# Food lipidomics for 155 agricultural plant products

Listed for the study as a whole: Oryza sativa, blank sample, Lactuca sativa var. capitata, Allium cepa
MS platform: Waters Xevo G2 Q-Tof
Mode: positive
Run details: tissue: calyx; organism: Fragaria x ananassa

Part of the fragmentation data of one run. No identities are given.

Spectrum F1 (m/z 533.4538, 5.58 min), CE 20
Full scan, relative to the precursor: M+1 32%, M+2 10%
107.082 = 2
109.101 = 2
121.103 = 2
123.115 = 2
127.042 = 3
139.035 = 24
147.049 = 3
147.111 = 2
151.022 = 1
153.054 = 2
155.030 = 41
161.136 = 2
165.048 = 4
165.059 = 15
185.139 = 2
266.255 = 1
345.263 = 3
389.300 = 1
443.357 = 2
516.424 = 2
529.422 = 1
533.454 = 100

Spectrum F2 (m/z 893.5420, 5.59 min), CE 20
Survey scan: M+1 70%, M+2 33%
481.182 = 8
555.222 = 74
556.225 = 32
557.228 = 15
583.214 = 4
614.207 = 25
614.236 = 97
615.243 = 100
616.245 = 70
617.230 = 5
617.262 = 6
893.535 = 28

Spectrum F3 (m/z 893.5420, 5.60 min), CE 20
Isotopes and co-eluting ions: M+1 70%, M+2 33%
481.190 = 7
555.226 = 64
556.226 = 29
557.217 = 13
614.236 = 83
615.236 = 100
616.243 = 42
617.243 = 16
893.534 = 19

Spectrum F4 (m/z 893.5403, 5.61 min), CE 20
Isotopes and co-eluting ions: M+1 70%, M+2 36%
481.174 = 5
481.191 = 3
554.198 = 4
555.220 = 54
556.229 = 33
556.296 = 3
557.234 = 9
582.199 = 4
614.236 = 100
615.240 = 81
616.234 = 39
616.262 = 8
617.249 = 12
893.544 = 11

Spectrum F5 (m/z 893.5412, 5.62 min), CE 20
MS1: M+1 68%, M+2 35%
481.160 = 9
554.173 = 6
555.220 = 49
556.222 = 16
557.228 = 8
614.231 = 100
615.243 = 75
616.244 = 36
617.226 = 6
617.248 = 10
893.541 = 22

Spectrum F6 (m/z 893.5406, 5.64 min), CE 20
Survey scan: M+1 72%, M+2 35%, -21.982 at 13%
481.187 = 5
484.195 = 4
555.193 = 17
555.219 = 54
555.242 = 11
556.211 = 13
556.233 = 22
557.214 = 5
557.239 = 6
558.210 = 8
569.246 = 4
583.214 = 5
614.193 = 7
614.238 = 100
615.246 = 88
616.236 = 31
616.268 = 7
617.237 = 17
893.546 = 19

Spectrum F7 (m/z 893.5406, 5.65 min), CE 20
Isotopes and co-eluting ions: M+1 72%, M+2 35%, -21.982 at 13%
481.182 = 8
483.195 = 3
540.765 = 4
555.199 = 16
555.230 = 30
556.232 = 28
557.208 = 8
557.226 = 19
583.217 = 19
584.231 = 4
602.345 = 15
614.241 = 70
615.180 = 4
615.209 = 27
615.242 = 100
616.240 = 35
617.194 = 5
617.239 = 5
618.237 = 11
893.533 = 8

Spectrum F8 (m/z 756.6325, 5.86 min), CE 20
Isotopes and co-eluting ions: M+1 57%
111.043 = 79
111.112 = 19
123.117 = 9
183.177 = 34
184.065 = 9
184.075 = 39
207.038 = 8
281.048 = 10
281.059 = 27
282.054 = 8
311.217 = 17
321.246 = 13
511.395 = 85
512.394 = 13
539.405 = 10
539.435 = 100
540.442 = 27
541.443 = 8
721.590 = 60
721.627 = 11
722.619 = 21
739.584 = 11

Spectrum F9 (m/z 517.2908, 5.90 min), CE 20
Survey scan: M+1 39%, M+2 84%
175.975 = 30
176.982 = 3
177.975 = 36
244.035 = 60
245.034 = 10
245.053 = 4
246.037 = 37
247.045 = 6
257.044 = 2
299.080 = 2
312.092 = 4
312.106 = 4
313.104 = 3
314.106 = 3
327.093 = 2
379.142 = 4
383.184 = 6
383.214 = 3
399.433 = 2
511.016 = 8
517.293 = 100

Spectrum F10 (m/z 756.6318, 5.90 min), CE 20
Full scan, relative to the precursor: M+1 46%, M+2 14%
111.044 = 100
147.064 = 20
183.177 = 24
184.074 = 59
211.205 = 14
221.079 = 16
256.199 = 10
281.052 = 85
293.209 = 14
295.099 = 14
326.952 = 15
341.019 = 12
415.035 = 11
511.377 = 21
511.404 = 79
512.394 = 23
539.386 = 12
539.427 = 87
540.435 = 58
721.585 = 38
721.618 = 18
739.610 = 23

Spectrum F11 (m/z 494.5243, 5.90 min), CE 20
109.094 = 1
124.113 = 1
126.132 = 1
158.162 = 1
172.170 = 1
173.171 = 1
226.884 = 1
229.239 = 1
266.247 = 1
268.136 = 1
279.757 = 1
340.357 = 1
357.428 = 1
420.810 = 1
424.458 = 6
425.444 = 2
425.480 = 1
426.453 = 1
488.293 = 1
494.525 = 100

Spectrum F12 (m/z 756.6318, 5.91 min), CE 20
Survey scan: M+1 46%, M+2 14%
111.037 = 43
111.043 = 54
129.047 = 13
183.172 = 36
184.075 = 63
239.232 = 18
281.050 = 79
282.042 = 41
321.250 = 14
342.019 = 20
483.371 = 24
502.841 = 18
511.396 = 100
512.420 = 24
539.415 = 84
539.442 = 85
540.434 = 55
567.454 = 43
721.589 = 88
722.603 = 27
723.601 = 19
739.605 = 15

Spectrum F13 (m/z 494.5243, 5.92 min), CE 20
102.095 = 2
111.085 = 2
111.121 = 1
116.108 = 3
121.105 = 1
158.158 = 1
172.175 = 1
278.936 = 1
292.991 = 1
368.396 = 1
423.700 = 1
424.390 = 1
424.446 = 5
424.472 = 1
425.442 = 2
484.996 = 1
494.529 = 100

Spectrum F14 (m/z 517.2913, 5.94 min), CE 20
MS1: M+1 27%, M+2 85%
110.110 = 2
147.053 = 2
174.970 = 4
175.970 = 6
175.979 = 14
175.988 = 6
176.969 = 6
177.975 = 26
244.027 = 10
244.039 = 32
245.049 = 3
246.037 = 24
247.074 = 2
276.172 = 2
282.051 = 2
286.064 = 2
313.083 = 2
314.099 = 2
315.104 = 7
339.102 = 2
383.183 = 2
517.291 = 100

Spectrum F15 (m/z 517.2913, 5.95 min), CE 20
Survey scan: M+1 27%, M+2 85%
174.959 = 3
175.970 = 13
175.978 = 24
176.966 = 11
176.983 = 3
177.976 = 26
224.121 = 7
243.023 = 6
244.012 = 4
244.037 = 48
245.048 = 3
245.057 = 4
246.033 = 28
246.049 = 11
247.033 = 4
291.235 = 3
314.109 = 4
315.096 = 4
337.050 = 4
500.436 = 7
515.109 = 3
517.290 = 100

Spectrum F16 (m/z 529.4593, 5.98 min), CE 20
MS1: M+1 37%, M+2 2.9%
119.049 = 6
119.060 = 5
146.975 = 4
147.015 = 3
147.044 = 100
148.046 = 3
151.020 = 3
165.046 = 6
165.057 = 16
166.066 = 3
177.168 = 3

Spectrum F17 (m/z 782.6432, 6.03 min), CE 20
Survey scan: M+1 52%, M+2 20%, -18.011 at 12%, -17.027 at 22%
107.087 = 18
109.101 = 46
119.084 = 18
121.100 = 24
123.116 = 22
133.100 = 15
135.116 = 35
149.130 = 30
151.077 = 100
152.080 = 22
159.117 = 20
161.127 = 22
163.151 = 33
165.163 = 34
175.147 = 23
177.157 = 18
184.073 = 44
189.165 = 18
191.106 = 21
203.097 = 16
257.225 = 18
747.617 = 26

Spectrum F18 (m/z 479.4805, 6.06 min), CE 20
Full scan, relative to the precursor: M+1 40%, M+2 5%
107.085 = 32
111.080 = 37
115.076 = 31
121.099 = 100
123.107 = 57
125.093 = 31
125.102 = 28
125.130 = 29
137.122 = 26
143.108 = 50
153.124 = 53
153.140 = 31
163.153 = 49
167.136 = 35
185.155 = 31
197.229 = 28
209.195 = 53
220.208 = 26
240.030 = 34
263.271 = 32
276.282 = 38
303.307 = 74

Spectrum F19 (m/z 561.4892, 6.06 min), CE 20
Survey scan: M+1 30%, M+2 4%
121.099 = 2
123.043 = 2
127.044 = 5
137.062 = 2
139.037 = 44
140.044 = 3
141.040 = 2
151.040 = 4
155.033 = 11
156.038 = 2
165.018 = 2
165.045 = 1
165.058 = 3
294.757 = 2
543.459 = 1
544.466 = 2
561.481 = 100

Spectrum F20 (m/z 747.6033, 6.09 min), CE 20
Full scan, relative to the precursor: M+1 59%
121.098 = 21
135.114 = 12
147.121 = 23
149.134 = 18
151.073 = 60
152.077 = 22
159.118 = 12
161.128 = 12
163.151 = 24
175.143 = 25
189.092 = 26
191.093 = 43
191.111 = 12
213.161 = 18
217.186 = 12
219.220 = 15
243.128 = 46
311.204 = 17
326.316 = 15
393.355 = 12
611.492 = 16
747.603 = 100

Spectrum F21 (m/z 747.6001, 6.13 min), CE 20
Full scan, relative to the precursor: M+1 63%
109.103 = 17
121.103 = 17
122.109 = 7
135.118 = 15
149.131 = 15
151.076 = 55
171.114 = 11
171.128 = 9
173.142 = 13
177.092 = 8
215.181 = 18
217.195 = 7
218.126 = 7
231.209 = 9
243.133 = 6
269.152 = 7
283.247 = 7
338.218 = 7
567.792 = 6
609.452 = 15
637.505 = 7
747.603 = 100

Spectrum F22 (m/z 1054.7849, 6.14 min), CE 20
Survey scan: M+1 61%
121.101 = 9
147.113 = 8
177.163 = 8
243.209 = 12
261.224 = 10
261.237 = 9
263.234 = 8
329.251 = 9
335.234 = 16
335.254 = 100
336.261 = 24
337.273 = 51
387.253 = 25
403.324 = 11
407.280 = 17
447.768 = 18
595.476 = 16
597.489 = 25
613.481 = 35
615.498 = 49
854.393 = 23
1054.799 = 22

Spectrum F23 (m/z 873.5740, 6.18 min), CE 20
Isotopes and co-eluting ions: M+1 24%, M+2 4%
533.252 = 57
534.253 = 45
535.258 = 10
592.265 = 29
593.273 = 100
594.277 = 81
595.283 = 23
871.568 = 63
873.574 = 81

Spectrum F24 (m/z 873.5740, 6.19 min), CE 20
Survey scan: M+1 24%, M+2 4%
533.251 = 55
534.253 = 48
535.253 = 9
592.265 = 33
593.271 = 100
594.275 = 90
595.279 = 21
596.274 = 3
871.567 = 63
873.573 = 82

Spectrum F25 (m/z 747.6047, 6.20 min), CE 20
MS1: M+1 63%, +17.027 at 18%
107.051 = 25
119.088 = 25
121.105 = 26
149.132 = 44
151.069 = 40
151.080 = 100
169.091 = 20
175.149 = 48
187.148 = 65
191.102 = 30
201.166 = 52
203.105 = 26
205.088 = 21
205.129 = 51
217.124 = 25
229.187 = 40
243.213 = 25
308.254 = 37
408.358 = 58
433.313 = 26
449.330 = 24
568.539 = 20

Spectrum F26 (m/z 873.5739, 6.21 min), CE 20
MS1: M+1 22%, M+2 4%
533.253 = 49
534.258 = 45
535.265 = 7
592.266 = 27
593.272 = 100
594.276 = 75
595.281 = 14
871.569 = 60
873.576 = 63

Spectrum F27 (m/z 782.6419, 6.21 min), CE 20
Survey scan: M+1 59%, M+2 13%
105.069 = 10
107.088 = 13
109.103 = 22
121.103 = 14
137.131 = 12
145.100 = 15
147.119 = 15
149.135 = 11
151.065 = 13
151.077 = 100
157.085 = 15
163.145 = 11
163.151 = 27
184.075 = 18
191.105 = 16
203.107 = 15
215.182 = 22
217.120 = 13
539.429 = 11
567.467 = 11
747.621 = 26
749.610 = 34

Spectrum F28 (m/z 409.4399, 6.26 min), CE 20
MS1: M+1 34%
109.102 = 86
123.116 = 36
143.083 = 38
149.134 = 38
163.146 = 52
176.142 = 36
185.127 = 42
189.165 = 48
190.174 = 52
191.186 = 72
203.183 = 100
215.171 = 38
217.209 = 40
267.795 = 54
287.240 = 38

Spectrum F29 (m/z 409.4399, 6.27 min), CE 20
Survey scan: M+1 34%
109.095 = 30
111.111 = 30
111.121 = 88
131.086 = 29
145.104 = 35
150.145 = 54
161.139 = 48
191.181 = 36
203.178 = 29
204.192 = 44
233.157 = 42
239.176 = 28
243.209 = 29
269.240 = 44
271.249 = 100
340.318 = 78
367.276 = 51

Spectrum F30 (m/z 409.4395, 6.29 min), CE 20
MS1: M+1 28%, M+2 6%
105.078 = 30
107.082 = 27
109.073 = 27
109.100 = 40
123.121 = 32
134.104 = 22
136.103 = 25
151.070 = 18
161.143 = 100
173.134 = 20
191.186 = 36
261.194 = 19

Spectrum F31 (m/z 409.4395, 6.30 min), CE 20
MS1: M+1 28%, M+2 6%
107.089 = 86
109.097 = 40
111.115 = 71
111.126 = 43
119.088 = 33
121.104 = 100
133.098 = 34
147.115 = 47
152.805 = 40
159.115 = 40
160.121 = 31
179.180 = 34
191.189 = 53
246.230 = 69

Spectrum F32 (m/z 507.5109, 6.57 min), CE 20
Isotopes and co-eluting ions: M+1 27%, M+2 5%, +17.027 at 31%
109.098 = 62
109.107 = 35
123.116 = 39
135.118 = 67
139.114 = 33
143.111 = 32
149.125 = 35
155.108 = 33
163.141 = 50
163.152 = 50
177.160 = 38
191.187 = 41
196.068 = 50
252.241 = 38
280.897 = 50
293.292 = 36
294.287 = 39
325.300 = 36
373.385 = 56
405.411 = 35
471.464 = 55
489.489 = 100

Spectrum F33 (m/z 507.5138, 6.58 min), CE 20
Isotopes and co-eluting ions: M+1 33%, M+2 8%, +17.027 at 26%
107.085 = 33
109.061 = 16
109.100 = 74
115.073 = 21
121.103 = 18
123.112 = 17
126.101 = 63
135.118 = 18
139.101 = 100
163.142 = 28
167.132 = 32
167.146 = 41
177.161 = 28
181.161 = 20
227.204 = 21
233.229 = 16
235.231 = 18
261.253 = 20
289.352 = 37
293.274 = 17
390.411 = 24
471.513 = 23

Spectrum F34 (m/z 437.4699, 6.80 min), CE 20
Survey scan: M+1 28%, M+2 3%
111.118 = 100
167.181 = 71
243.073 = 55
415.774 = 50

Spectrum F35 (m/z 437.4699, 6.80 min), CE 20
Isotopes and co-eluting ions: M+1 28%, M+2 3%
111.122 = 100
125.129 = 35
187.106 = 43
203.101 = 30
253.256 = 33
297.252 = 30
437.470 = 77

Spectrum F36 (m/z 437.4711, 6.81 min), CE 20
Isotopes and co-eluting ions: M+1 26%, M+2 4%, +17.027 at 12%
114.137 = 41
125.135 = 32
241.134 = 100
297.323 = 26
437.474 = 28

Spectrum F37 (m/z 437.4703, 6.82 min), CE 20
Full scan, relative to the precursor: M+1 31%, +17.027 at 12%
103.028 = 100
111.113 = 28
200.154 = 28
368.896 = 24

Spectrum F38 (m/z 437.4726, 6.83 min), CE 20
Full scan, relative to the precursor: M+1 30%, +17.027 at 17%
111.117 = 100
114.085 = 50
132.149 = 45
137.069 = 57
148.051 = 65
191.795 = 50
216.892 = 65
410.811 = 87
437.467 = 93

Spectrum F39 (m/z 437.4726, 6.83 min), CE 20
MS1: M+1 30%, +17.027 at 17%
111.117 = 72
119.093 = 76
123.114 = 72
212.137 = 100
344.368 = 92
347.266 = 72

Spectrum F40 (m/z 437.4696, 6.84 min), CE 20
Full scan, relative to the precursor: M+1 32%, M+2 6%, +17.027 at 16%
111.114 = 100
119.024 = 28
324.101 = 33

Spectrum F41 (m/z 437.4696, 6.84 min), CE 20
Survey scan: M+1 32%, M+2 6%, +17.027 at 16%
111.106 = 34
125.125 = 45
125.133 = 100
137.132 = 72

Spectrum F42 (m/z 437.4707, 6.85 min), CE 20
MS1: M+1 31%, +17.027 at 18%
111.120 = 100
125.139 = 31
175.144 = 77
366.398 = 36

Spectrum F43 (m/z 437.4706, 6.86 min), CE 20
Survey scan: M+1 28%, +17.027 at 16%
111.117 = 100
125.132 = 49
125.856 = 28
144.930 = 28
161.134 = 53
229.096 = 32
268.866 = 26

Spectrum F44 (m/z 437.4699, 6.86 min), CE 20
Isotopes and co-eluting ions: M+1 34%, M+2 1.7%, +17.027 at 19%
107.085 = 59
112.116 = 36
125.127 = 39
126.079 = 34
172.922 = 48
189.034 = 41
281.255 = 59
428.698 = 100
437.475 = 84

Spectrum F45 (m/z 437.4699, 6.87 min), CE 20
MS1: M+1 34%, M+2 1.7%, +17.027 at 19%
100.899 = 33
111.118 = 100
183.132 = 41
235.152 = 37
423.364 = 33

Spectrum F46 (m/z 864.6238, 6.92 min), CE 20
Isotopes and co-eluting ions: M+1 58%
107.082 = 5
109.100 = 8
121.104 = 9
130.081 = 17
133.096 = 8
183.064 = 5
206.071 = 13
260.098 = 21
264.069 = 83
265.063 = 13
265.982 = 8
266.085 = 100
267.084 = 6
268.076 = 10
272.122 = 7
304.097 = 8
346.145 = 6
368.173 = 6
592.359 = 5
660.418 = 22
815.570 = 5
864.635 = 47

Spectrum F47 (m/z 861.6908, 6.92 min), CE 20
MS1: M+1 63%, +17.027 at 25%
121.104 = 16
127.145 = 20
137.135 = 17
141.166 = 22
155.176 = 21
169.191 = 42
183.211 = 35
197.225 = 17
213.089 = 39
237.091 = 16
253.286 = 24
253.299 = 65
254.292 = 33
264.067 = 66
266.087 = 100
271.254 = 18
276.072 = 16
281.315 = 45
320.144 = 35
332.136 = 17
442.228 = 20
523.326 = 15

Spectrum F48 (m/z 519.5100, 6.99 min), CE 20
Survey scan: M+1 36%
109.105 = 7
111.083 = 2
123.075 = 2
123.081 = 3
135.124 = 5
151.109 = 2
153.121 = 4
357.359 = 3
444.448 = 3
479.484 = 2
484.296 = 4
519.510 = 100

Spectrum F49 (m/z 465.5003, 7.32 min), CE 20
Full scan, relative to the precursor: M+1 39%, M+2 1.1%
111.122 = 100
121.100 = 17
125.130 = 33
257.786 = 19
263.119 = 17
309.182 = 45
354.326 = 14

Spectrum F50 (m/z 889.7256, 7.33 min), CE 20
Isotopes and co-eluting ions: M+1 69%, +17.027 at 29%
113.127 = 8
113.141 = 16
141.166 = 12
155.177 = 26
169.194 = 23
183.213 = 29
197.220 = 9
197.229 = 8
211.241 = 21
211.252 = 20
213.075 = 24
253.294 = 24
261.226 = 8
275.870 = 11
281.319 = 100
282.310 = 10
282.326 = 20
293.078 = 8
563.364 = 12
591.423 = 22
595.464 = 33
596.458 = 21

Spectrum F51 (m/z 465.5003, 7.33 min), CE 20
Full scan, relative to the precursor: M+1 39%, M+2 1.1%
111.112 = 64
111.118 = 100
112.123 = 31
125.137 = 90
157.073 = 49
162.043 = 35
169.950 = 40

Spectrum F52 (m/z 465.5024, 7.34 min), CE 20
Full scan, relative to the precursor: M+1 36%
111.113 = 22
111.120 = 100
177.174 = 23
220.131 = 24

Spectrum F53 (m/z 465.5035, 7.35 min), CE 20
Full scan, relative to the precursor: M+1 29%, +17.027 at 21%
111.115 = 84
111.125 = 35
125.094 = 17
367.399 = 16
404.116 = 23
465.505 = 100

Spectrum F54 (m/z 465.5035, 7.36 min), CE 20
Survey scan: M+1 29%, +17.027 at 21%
108.859 = 32
111.089 = 29
111.117 = 100
112.125 = 28
211.234 = 31
320.898 = 26

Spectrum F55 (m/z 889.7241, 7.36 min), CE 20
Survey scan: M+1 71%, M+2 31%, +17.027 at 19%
113.134 = 33
155.182 = 26
169.195 = 39
177.131 = 8
183.202 = 25
197.220 = 8
213.082 = 11
253.287 = 14
281.319 = 100
281.338 = 20
282.327 = 14
293.081 = 11
309.359 = 25
310.348 = 7
379.308 = 11
564.380 = 10
576.522 = 6
592.417 = 11
595.447 = 24
595.470 = 14
619.568 = 8
871.747 = 7

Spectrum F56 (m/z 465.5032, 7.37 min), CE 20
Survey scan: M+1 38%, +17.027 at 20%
111.111 = 100
149.127 = 67
381.273 = 67

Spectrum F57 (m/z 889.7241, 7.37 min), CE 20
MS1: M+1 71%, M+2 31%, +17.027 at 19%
141.166 = 34
183.208 = 19
183.217 = 20
184.211 = 22
197.221 = 49
197.232 = 30
211.234 = 30
211.246 = 58
213.088 = 26
213.100 = 18
225.249 = 19
281.312 = 56
281.323 = 100
281.338 = 24
282.315 = 50
293.086 = 20
309.354 = 53
337.377 = 18
595.485 = 98
595.637 = 20
614.265 = 20
889.714 = 18

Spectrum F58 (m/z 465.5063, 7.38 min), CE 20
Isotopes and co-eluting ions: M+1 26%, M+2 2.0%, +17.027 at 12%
113.123 = 100
125.119 = 40
125.135 = 57
143.967 = 36
157.092 = 40
225.262 = 39
228.012 = 28
275.234 = 34

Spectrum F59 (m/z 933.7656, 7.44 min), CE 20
146.992 = 100
147.046 = 19
153.088 = 22
165.047 = 27
165.055 = 24
329.237 = 19
389.304 = 87
405.309 = 17
417.346 = 50
445.388 = 22
473.394 = 17
597.479 = 30
621.156 = 54
660.582 = 56
875.738 = 31
897.871 = 29
917.753 = 19

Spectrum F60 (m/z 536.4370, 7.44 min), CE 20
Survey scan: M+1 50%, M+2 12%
105.069 = 34
108.092 = 57
109.103 = 29
119.082 = 24
119.092 = 35
121.104 = 82
133.095 = 32
133.104 = 56
143.088 = 25
145.096 = 48
159.120 = 30
171.120 = 63
177.167 = 100
182.109 = 35
203.183 = 26
249.159 = 29
253.204 = 30
265.186 = 29
307.235 = 32
398.286 = 23
444.371 = 72
445.379 = 23

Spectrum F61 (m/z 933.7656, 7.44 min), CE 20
109.099 = 29
145.097 = 15
147.035 = 25
165.047 = 13
165.060 = 100
189.122 = 16
281.058 = 13
333.248 = 19
370.327 = 20
417.337 = 17
445.379 = 22
473.410 = 22
501.424 = 19
612.567 = 78
680.642 = 13
915.841 = 13
917.739 = 15
918.052 = 20

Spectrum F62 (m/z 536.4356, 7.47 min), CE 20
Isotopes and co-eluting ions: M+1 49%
105.072 = 42
109.103 = 56
119.083 = 73
120.087 = 41
121.096 = 40
134.104 = 45
145.100 = 43
147.118 = 67
156.098 = 41
157.098 = 86
161.132 = 46
169.104 = 44
171.124 = 37
177.164 = 69
183.118 = 44
196.128 = 41
198.135 = 37
199.151 = 41
263.162 = 41
267.201 = 47
275.166 = 35
444.374 = 100

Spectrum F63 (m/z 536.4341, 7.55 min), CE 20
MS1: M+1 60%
105.074 = 36
107.085 = 74
119.086 = 100
121.096 = 40
121.106 = 76
133.094 = 99
133.104 = 77
135.115 = 40
145.105 = 57
147.116 = 42
157.101 = 60
159.121 = 41
171.118 = 83
173.131 = 32
176.151 = 46
183.117 = 40
185.137 = 60
209.137 = 40
267.216 = 60
329.225 = 55
444.366 = 63
444.385 = 37
